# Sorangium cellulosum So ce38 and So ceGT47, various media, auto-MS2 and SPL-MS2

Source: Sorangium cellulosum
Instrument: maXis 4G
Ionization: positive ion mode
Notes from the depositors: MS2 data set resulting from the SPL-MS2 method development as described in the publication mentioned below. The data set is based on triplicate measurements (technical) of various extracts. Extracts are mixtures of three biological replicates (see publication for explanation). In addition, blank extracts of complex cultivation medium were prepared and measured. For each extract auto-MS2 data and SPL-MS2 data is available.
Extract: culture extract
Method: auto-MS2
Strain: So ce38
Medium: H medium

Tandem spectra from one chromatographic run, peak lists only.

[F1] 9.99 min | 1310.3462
Peak|peak_mz|Rel. Int.
1|321.1533|100
2|349.2224|42
3|271.1163|24
4|322.1583|23
5|171.1380|18
6|189.1487|18
7|481.2248|12
8|350.2252|10
9|641.3034|8
10|281.1745|8
11|509.2957|8
12|337.1482|6
13|413.1766|6
14|510.2989|6
15|351.2264|5
16|271.1618|5
17|217.1070|5
18|321.2571|5

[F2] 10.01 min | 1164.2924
Peak|peak_mz|Rel. Int.
1|321.1536|100
2|199.1694|47
3|271.1176|47
4|217.1801|39
5|307.1383|22
6|377.2527|20
7|253.1063|17
8|289.1284|17
9|431.1873|15
10|322.1561|14
11|245.1039|10
12|272.1199|9
13|467.2116|9
14|337.1489|8
15|257.1013|8
16|309.2030|7
17|378.2565|6
18|161.0817|6

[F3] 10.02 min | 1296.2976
Peak|peak_mz|Rel. Int.
1|321.1540|100
2|271.1173|37
3|439.1799|30
4|307.1384|28
5|377.2517|28
6|199.1693|26
7|217.1796|22
8|322.1569|15
9|467.2119|15
10|289.1287|15
11|253.1066|11
12|431.1896|11
13|257.1020|10
14|378.2562|9
15|481.2257|8
16|275.1120|8
17|293.1222|8
18|272.1202|7

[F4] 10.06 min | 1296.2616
Peak|peak_mz|Rel. Int.
1|321.1540|100
2|271.1172|38
3|199.1695|31
4|377.2524|31
5|217.1796|28
6|307.1379|27
7|439.1803|20
8|322.1570|19
9|253.1075|13
10|431.1887|13
11|289.1277|13
12|467.2115|12
13|257.1019|9
14|293.1232|8
15|417.1733|8
16|453.1941|7
17|440.1803|7
18|200.1731|6

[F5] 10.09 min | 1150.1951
Peak|peak_mz|Rel. Int.
1|271.1170|100
2|321.1533|85
3|307.1385|63
4|199.1698|54
5|217.1794|41
6|253.1058|33
7|453.1964|27
8|257.1032|24
9|272.1226|23
10|417.1724|22
11|431.1890|21
12|293.1230|19
13|245.1000|19
14|239.0910|18
15|377.2513|16
16|467.2098|16
17|289.1271|14
18|187.1334|13

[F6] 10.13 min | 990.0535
Peak|peak_mz|Rel. Int.
1|321.1538|100
2|171.1379|39
3|189.1488|32
4|271.1169|30
5|349.2211|22
6|322.1570|18
7|281.1741|9
8|941.5115|9
9|289.1268|9
10|161.0809|8
11|829.4419|8
12|323.1598|7
13|272.1188|7
14|350.2242|7
15|303.1437|7
16|830.4409|6
17|217.1071|6
18|253.1066|5

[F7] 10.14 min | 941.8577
Peak|peak_mz|Rel. Int.
1|439.3562|100
2|421.3457|54
3|440.3600|37
4|422.3489|19
5|597.3740|13
6|245.1901|12
7|381.3144|9
8|409.3441|8
9|598.3799|7
10|305.0859|7
11|423.3536|5
12|313.2499|5
13|273.2219|5
14|219.1747|5
15|457.3684|5
16|441.3630|5
17|287.0768|5
18|259.2065|5

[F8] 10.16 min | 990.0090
Peak|peak_mz|Rel. Int.
1|321.1541|100
2|171.1381|45
3|271.1175|29
4|349.2215|29
5|322.1568|19
6|189.1487|17
7|281.1748|11
8|161.0810|10
9|303.1430|8
10|289.1284|8
11|350.2281|7
12|829.4441|6
13|172.1417|6
14|272.1212|5
15|941.5016|5
16|830.4465|4
17|323.1585|4
18|153.1290|4

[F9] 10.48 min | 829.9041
Peak|peak_mz|Rel. Int.
1|321.1546|100
2|171.1383|51
3|271.1175|36
4|349.2225|35
5|322.1561|21
6|189.1489|18
7|172.1416|14
8|161.0803|11
9|281.1753|10
10|217.1076|9
11|303.1423|8
12|289.1271|8
13|282.1798|6
14|331.2070|4
15|190.1523|4
16|272.1226|4
17|199.0960|4
18|431.1909|4

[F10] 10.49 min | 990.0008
Peak|peak_mz|Rel. Int.
1|321.1544|100
2|171.1380|38
3|271.1184|31
4|349.2217|23
5|322.1569|18
6|189.1478|13
7|281.1740|13
8|350.2231|9
9|161.0817|8
10|303.1425|7
11|289.1315|7
12|172.1413|5
13|159.0655|5
14|463.2111|5
15|282.1779|5
16|682.4004|4
17|190.1522|4
18|272.1227|4

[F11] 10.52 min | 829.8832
Peak|peak_mz|Rel. Int.
1|321.1537|100
2|349.2219|38
3|171.1386|36
4|271.1177|35
5|189.1500|25
6|322.1569|12
7|281.1752|11
8|172.1431|10
9|253.1063|9
10|161.0812|9
11|303.1444|8
12|323.1607|8
13|290.1328|8
14|289.1250|8
15|350.2242|8
16|413.1766|6
17|272.1222|6
18|259.1182|6

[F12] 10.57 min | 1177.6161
Peak|peak_mz|Rel. Int.
1|321.1544|100
2|199.1694|49
3|217.1796|37
4|271.1178|32
5|377.2506|28
6|431.1865|15
7|322.1569|13
8|289.1269|9
9|253.1069|9
10|239.0915|8
11|200.1736|8
12|467.2126|8
13|378.2575|7
14|218.1826|7
15|309.2042|6
16|307.1400|6
17|161.0815|5
18|187.0964|5
